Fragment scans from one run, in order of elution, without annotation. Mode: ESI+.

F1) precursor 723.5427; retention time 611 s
strong (>30%): 184.0720 164.0094 119.0862 664.4673 135.0796 679.4682 665.4745 146.9788 541.4817 267.2778 413.3340 680.4954 120.9683 338.2758 720.5941 723.5319
medium (5-30%): 540.3819 585.5645

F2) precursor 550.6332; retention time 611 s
strong (>30%): 550.6292
medium (5-30%): 225.1129 189.0911 313.1982 326.3467 162.0066 482.2617 192.1162 214.9961 450.3268 377.2248 222.9028 183.0590
weak (<5%): 548.3918 164.0802 431.2495 193.0884 231.0127

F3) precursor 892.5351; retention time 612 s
strong (>30%): 756.5599 548.5453 757.5582 550.5565 824.5740 264.2683 766.5757 698.4780
medium (5-30%): 808.5613 566.5576 503.2139 574.4915 390.1789 746.7748 758.7657 339.2743 698.6978 841.7404

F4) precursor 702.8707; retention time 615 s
strong (>30%): 226.9539 184.0751 337.2750
medium (5-30%): 339.2953 362.9312 158.9657 294.9424 219.1098 656.4916 377.1630 481.2395 361.1989 498.0351 700.6772 366.2775 312.2612 261.1895 313.2803

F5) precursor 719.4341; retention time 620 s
strong (>30%): 719.4380 184.0748
medium (5-30%): 226.9565 540.4848 200.9480 398.8666 164.0079 716.7983 97.1040 640.7791 463.2659 227.0940 337.9348 670.4607 368.8950 311.9272 310.8631 482.3797

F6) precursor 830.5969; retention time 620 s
strong (>30%): 150.1290
medium (5-30%): 151.1299 185.0787 164.0081 226.9504 773.5057 152.1379 774.5592 184.0741 514.9200 489.1282 401.9379 410.9332 649.5386 345.0881 707.4922 724.5144 218.9154

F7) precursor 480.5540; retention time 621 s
strong (>30%): 480.5546
medium (5-30%): 256.2934 478.2709
weak (<5%): 279.1527 182.9459 177.0933 242.2918 240.9235 227.0850 284.3305 435.2511 232.9284 261.1444 441.3091 164.9941 434.4584 389.8094 107.9273

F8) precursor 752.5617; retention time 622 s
strong (>30%): 752.5580 697.4870 184.0736 146.9840 164.0101 573.4869 226.9514 709.5174 441.2401 307.3045 551.5064 478.3328 589.5591 611.5300 667.2454 685.4362 710.3934 177.0055

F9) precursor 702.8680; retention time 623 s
strong (>30%): 226.9537 184.0740
medium (5-30%): 362.9269 294.9500 337.2726 185.0765 227.9597 97.1021 338.2839 418.9479 542.7949 124.9948 295.9439 307.3012 657.3078 293.2045 359.2272 636.4689

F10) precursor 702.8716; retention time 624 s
strong (>30%): 226.9542 184.0738 362.9268
medium (5-30%): 158.9689 337.2771 497.8397 146.9855 552.5009 498.3327 659.3095 489.8744 223.1019 340.3060 363.9444 527.8393 121.0984 155.0186 166.0542

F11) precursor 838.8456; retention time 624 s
strong (>30%): 430.9200 226.9529 498.9097 362.9300 774.5541
medium (5-30%): 184.0728 474.3618 767.5905 835.6623 655.5663 709.5343 756.5657 432.9397 773.1802 158.9622 431.9151 499.9334 634.7931

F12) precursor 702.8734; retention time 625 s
strong (>30%): 226.9534 184.0748
medium (5-30%): 362.9306 430.9175 158.9642 263.2359 313.2784 336.9331 228.9633 364.2629 294.9456 312.2964 239.0275 264.2411 279.2791 337.2828 265.9747 270.9933

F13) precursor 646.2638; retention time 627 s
strong (>30%): 239.9587 578.5054 216.9293 158.9689 413.2077 483.8714 365.2346 579.5164 280.2681 368.8989 226.9497 135.0047 233.1714 252.2738 264.2726 291.1701 270.9770 459.1756

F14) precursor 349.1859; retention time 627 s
strong (>30%): 349.1822
medium (5-30%): 164.9430 347.1764 137.0937 166.0619 306.1997 188.0389 264.2702 318.2081 184.0701

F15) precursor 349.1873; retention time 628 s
strong (>30%): 349.1864 261.1251 300.8843
medium (5-30%): 331.2293 303.1809 184.0701 91.1044

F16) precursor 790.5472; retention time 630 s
strong (>30%): 184.0758
medium (5-30%): 790.5435 226.9518 185.0774 605.5477 733.5270 788.6212 606.5692 183.0910 430.9272 782.5473 734.5321 341.3237 379.9393 530.3342 349.2041 164.0037 383.2634

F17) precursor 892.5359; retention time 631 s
strong (>30%): 756.5549 757.5577 226.9533
medium (5-30%): 782.5771 783.5933 697.4884 698.4951 476.9029 824.5167 378.9081 308.2998 722.7745 774.5366 305.9804 158.9608 605.8523 773.7060 563.8134

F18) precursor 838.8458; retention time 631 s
strong (>30%): 362.9298 430.9131 226.9526 158.9678 294.9383 498.9060 184.0755 599.9248 768.5999 342.9140 782.5784 705.0143
medium (5-30%): 391.9105 363.9539 776.5651 651.5649 733.5582 769.6039

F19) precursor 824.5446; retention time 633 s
strong (>30%): 756.5574 757.5530 184.0760 226.9515 820.6317 158.9650
medium (5-30%): 821.6088 195.0986 759.5554 821.5385 315.1375 186.0791 343.1388 404.9319 442.2671 742.5767 436.8927 691.7501

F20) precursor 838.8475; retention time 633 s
strong (>30%): 226.9530 430.9166 362.9298 294.9384 158.9652
medium (5-30%): 498.9089 338.2092 693.7668 566.8923 447.3417 149.0290 500.8974 651.5801 280.9211 287.1598 606.3864 644.8259 183.0913

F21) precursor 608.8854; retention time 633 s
strong (>30%): 200.9534 226.9513
medium (5-30%): 270.9771 129.9931 336.9342 109.1028 349.2562 265.9635 112.1126 181.0825 158.9623 329.1607 404.2114 195.0986 424.8467 268.9365 606.5922 606.6707

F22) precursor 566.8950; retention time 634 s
strong (>30%): 226.9541 158.9659
medium (5-30%): 90.9765 140.0479 125.1306 216.9323 289.1564 502.8732 383.2088 243.9417 284.2902 448.8583 298.3179 321.2365 409.3654 242.9263 123.0753
weak (<5%): 366.9062

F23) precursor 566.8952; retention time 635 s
strong (>30%): 226.9543
medium (5-30%): 158.9675 309.0970 227.9631 167.0739 294.9389 430.9313 565.3645 482.8082 90.9790 230.9310 390.8829 123.0444 276.1779 482.8650 216.9235 408.3794 563.4307

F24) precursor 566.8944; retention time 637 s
strong (>30%): 226.9537 158.9668
medium (5-30%): 227.9575 329.2474 228.9633 388.8748 563.6008 478.3145 160.9671 235.1266 377.3408 179.0715 505.3188 547.3158 365.3373 427.2252 255.9253 483.3724

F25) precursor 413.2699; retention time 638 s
strong (>30%): 150.1285 197.0801 137.0634 329.1354 123.0410 213.0105 263.0874 389.1810 371.1576 165.0939 297.2738 230.9280 299.1469 218.1563 267.1217 300.8877 193.0801
medium (5-30%): 140.9610

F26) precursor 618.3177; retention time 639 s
strong (>30%): 521.2307 523.2238 333.0716 522.2295
medium (5-30%): 315.0567 334.0684 317.0514 335.0625 577.2866 123.1195 345.0142 524.2252 200.9518 585.2938 205.0890 515.3718 305.8481 346.0426

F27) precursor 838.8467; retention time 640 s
strong (>30%): 430.9192 226.9545 362.9296 184.0719
medium (5-30%): 183.0888 336.9367 756.5621 217.1052 239.9576 567.3016 495.1967 566.9029 634.8733 146.9744 469.1961 158.9643 265.9585 298.9208

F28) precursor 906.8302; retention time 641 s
strong (>30%): 430.9168 362.9287 226.9547 498.9051 184.0809 768.5986
medium (5-30%): 770.4919 756.5752 300.1632 227.9653 158.9683 835.6046 500.9040 814.7756 472.8995 294.9516 770.8632 772.4222

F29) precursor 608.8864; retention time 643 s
strong (>30%): 200.9545 270.9785 226.9553
medium (5-30%): 158.9623 271.0196 351.1891 132.9979 135.0060 282.2871 364.1704 420.8729 243.9355 376.0545 268.9724 200.9800 270.2763 605.4149 336.9310

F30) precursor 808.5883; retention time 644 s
strong (>30%): 808.5814 749.5008 158.9657 749.5146 226.9520 626.5391 361.2859 208.0004 362.9287 627.5237 150.1324 430.9131 623.5213 244.9810 638.7806
medium (5-30%): 627.5577 742.5691 265.9683

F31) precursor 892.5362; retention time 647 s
strong (>30%): 756.5574 226.9506 757.5600 158.9635 288.9635 824.5433 265.9650 514.8884 697.4700 816.6172 218.9242 362.9348 485.9092 508.8279 659.7797 671.0947 741.4924 782.5785

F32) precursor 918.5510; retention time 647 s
strong (>30%): 782.5716 226.9527 790.5411 783.5788 851.5699 430.9178 809.5936
medium (5-30%): 131.0838 283.9984 613.5656 703.3085 719.8667 897.7261 738.8826 685.2903 742.8099 757.4944 404.9200

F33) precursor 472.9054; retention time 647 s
strong (>30%): 200.9527 129.9888 226.9542 471.3515 184.0080
medium (5-30%): 158.9631 135.0020 325.1721 437.2880 130.9790 297.2875 270.9695 367.2112 202.0055 246.9349 336.9367 471.2547 338.8976

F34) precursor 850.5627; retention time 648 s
strong (>30%): 783.5760 782.5693 784.5829 723.5110 226.9556 430.9203 534.8606 447.9143 752.5290 184.0750
medium (5-30%): 158.9630 848.6587 343.0540 146.9807 724.4993 582.8936 289.2884 581.9234

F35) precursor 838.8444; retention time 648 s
strong (>30%): 430.9214 226.9541 362.9280 774.5406
medium (5-30%): 158.9692 836.6354 498.9127 782.5781 294.9403 836.5610 803.7977 770.5230 363.9274 432.9208 582.8936 768.5904 807.6448 146.9807

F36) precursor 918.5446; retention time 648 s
strong (>30%): 782.5746 226.9544 469.9189
medium (5-30%): 783.5759 779.7296 401.0805 566.8987 651.0011 793.5950 146.9831 285.0692 732.4482 602.8336 466.8625 582.9048 851.5921 376.8972 756.5463

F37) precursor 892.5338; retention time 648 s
strong (>30%): 756.5568 226.9542 430.9148
medium (5-30%): 812.6581 822.6340 286.9575 556.8577 242.9294 808.5953 698.4962 782.5753 566.8798 833.8313 867.8480 544.3354 488.8992 379.0438 812.8793

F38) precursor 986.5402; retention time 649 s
strong (>30%): 850.5712 783.5743 851.5717 756.5616 226.9600
medium (5-30%): 926.6009 756.5142 850.5259 768.5662 941.7836 846.8640 921.7547 929.7538 779.8518 362.9333 244.9281 832.8202 898.7819

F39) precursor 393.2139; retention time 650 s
strong (>30%): 393.2132
medium (5-30%): 254.1518 332.2080 191.0336 321.1972 305.1489 134.0950 219.0155
weak (<5%): 356.3023

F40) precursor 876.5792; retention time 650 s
strong (>30%): 810.6058 265.9636 430.9167 808.5975 226.9502 873.6881 807.9107 212.1284 176.9764 362.9214 576.8669 227.9556 626.7956 571.8756 780.7524 364.9266 656.8232 760.8064

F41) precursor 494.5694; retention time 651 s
strong (>30%): 494.5671
medium (5-30%): 129.9923 220.9016 361.2367 90.9752 492.5385 254.2755 159.9788 221.0880 491.2805 158.9662 226.2580 365.1661 157.0647 205.2002 437.2713 357.1520 123.0422

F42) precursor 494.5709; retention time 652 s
strong (>30%): 494.5680
medium (5-30%): 158.9699 385.1827 455.3284 135.0138 430.1013 220.9194 330.9142 242.2784 187.0305 258.3251 342.8477 492.5562 254.2819 268.3004 492.3575 162.0522 359.1631

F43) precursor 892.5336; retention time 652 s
strong (>30%): 756.5585 757.5562 226.9500 420.8933 723.5302
medium (5-30%): 264.9241 832.8776 609.4631 846.7656 362.9456 757.8011 381.3138 386.0542 698.4635 555.9680 592.3251 756.4595 782.5722

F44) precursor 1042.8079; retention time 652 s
strong (>30%): 430.9243 498.9041 226.9511 634.8821 566.8965 200.9534 703.0762 773.7890 846.7772 854.4622 502.0449 352.9031 770.4971 1023.7976 239.1228 792.5749 818.5577 824.5874

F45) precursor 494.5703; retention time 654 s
strong (>30%): 494.5695
medium (5-30%): 226.9482 165.0913 163.0341 158.9685 320.0106 364.2502 135.0045 475.2378 220.9342 312.8805 243.2894 357.1480
weak (<5%): 293.1772 242.9170 357.8442 352.6975 492.4635

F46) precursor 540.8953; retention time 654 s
strong (>30%): 200.9557 264.2653 129.9868 135.0030 201.9630
medium (5-30%): 265.9797 266.2896 134.0258 265.9600 202.9931 391.1938 270.9800 277.9436 291.1633 106.9515 265.2708 150.1268 538.6011

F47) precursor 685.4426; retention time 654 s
strong (>30%): 649.9098 506.8097 294.9519 477.3574 158.9705 226.9584 277.9768 311.2808 276.9359 347.2283 520.8441 502.9193 270.9802 435.0352 683.6502 298.9370 504.8224 298.2870

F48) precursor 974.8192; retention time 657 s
strong (>30%): 702.8741 770.8597 838.8447 839.8419 566.9014 771.8569 311.2035 404.9159 226.9471 877.5782 871.3458 772.5218 339.1688 362.9371 362.9637 634.8884 583.1868 898.2450

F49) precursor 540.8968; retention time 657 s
strong (>30%): 200.9543 264.2719 158.9660
medium (5-30%): 129.9854 493.5654 202.9939 135.0115 270.9737 253.2832 311.3054 265.2704 478.8674 494.5175 90.9771 265.9620 339.0882 226.9518 162.9427

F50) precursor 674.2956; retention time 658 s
strong (>30%): 200.9543 265.9636 674.2923 226.9502
medium (5-30%): 336.9306 270.9802 643.4318 129.9878 333.9470 318.2968 181.9513 404.9257 158.9679 671.8734 228.9633 227.9616 266.9623 531.4990

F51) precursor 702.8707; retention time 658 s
strong (>30%): 226.9530
medium (5-30%): 362.9291 184.0713 294.9412 430.9177 158.9684 227.9559 226.9981 629.8886 633.4349 185.0787 198.0760 451.8908 700.5712 263.1132 685.0715 633.5652 413.2563

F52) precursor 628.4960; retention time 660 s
strong (>30%): 560.5056 561.5125
medium (5-30%): 226.9513 562.5175 219.0980 398.8913 270.9999 625.6329
weak (<5%): 512.8177 626.3983 158.9702 563.5190 434.8983 341.3590 626.3713 150.1288 600.5148 256.2820

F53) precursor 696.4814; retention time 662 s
strong (>30%): 560.5089 561.5065
medium (5-30%): 226.9557 227.9594 404.9159 337.2895 560.5952 629.9086 140.9680 302.2148 495.1967 659.3044 279.2757 353.9174 565.8899 352.9113 354.9024 430.9024

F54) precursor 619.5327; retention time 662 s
strong (>30%): 619.5334
medium (5-30%): 316.9030 313.2713 280.3010 226.9561 282.9931 189.0473 200.9489 208.8944 294.9314 355.2662 123.0422 434.8941 459.8582 265.9682 418.1621 599.3448 216.9264

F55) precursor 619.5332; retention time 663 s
strong (>30%): 619.5331
medium (5-30%): 617.4394 158.9679 371.1614 282.3240 492.5606 502.9014 311.2948 515.4802 286.3173 346.9762 473.3697 466.7679 150.1243 200.9480 226.9501 366.8948 308.9151

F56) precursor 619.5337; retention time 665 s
strong (>30%): 619.5334
medium (5-30%): 200.9523 150.1317 226.9561 336.9294 530.8706 560.5197 405.3445 586.7776 483.3724 488.8178 265.9649 133.0622 327.0014 197.0829 211.0370 335.2547 489.9008

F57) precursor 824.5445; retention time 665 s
strong (>30%): 756.5585 226.9540 757.5594 158.9658 184.0770 619.5276 698.4781 824.5415
medium (5-30%): 339.3081 434.8960 53.9254 227.9706 697.4759 558.8765 185.0787 378.9120 363.2405 311.9237

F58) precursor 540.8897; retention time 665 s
strong (>30%): 200.9535 264.2708 226.9539 129.9878
medium (5-30%): 265.2735 92.9832 521.5892 265.9661 197.9734 492.5701 539.2675 158.9746 291.2380 198.9565 252.2295 286.3105 494.5090 278.9066

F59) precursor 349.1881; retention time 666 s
strong (>30%): 349.1883 123.0488 319.1496 193.0442 127.9716
medium (5-30%): 260.1259 233.1198 345.4099

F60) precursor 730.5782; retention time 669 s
strong (>30%): 184.0748 339.2922
medium (5-30%): 226.9606 307.3047 392.2915 686.4465 265.9762 313.2819 664.4449 341.2891 134.9999 135.1179 421.2404 146.9903 294.9471 495.5585 337.2678 371.8928

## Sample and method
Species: Homo sapiens
Mass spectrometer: maXis
Clinical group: cystic fibrosis
Material: sputum
Method: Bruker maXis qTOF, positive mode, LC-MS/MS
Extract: ethyl acetate then methanol
Project: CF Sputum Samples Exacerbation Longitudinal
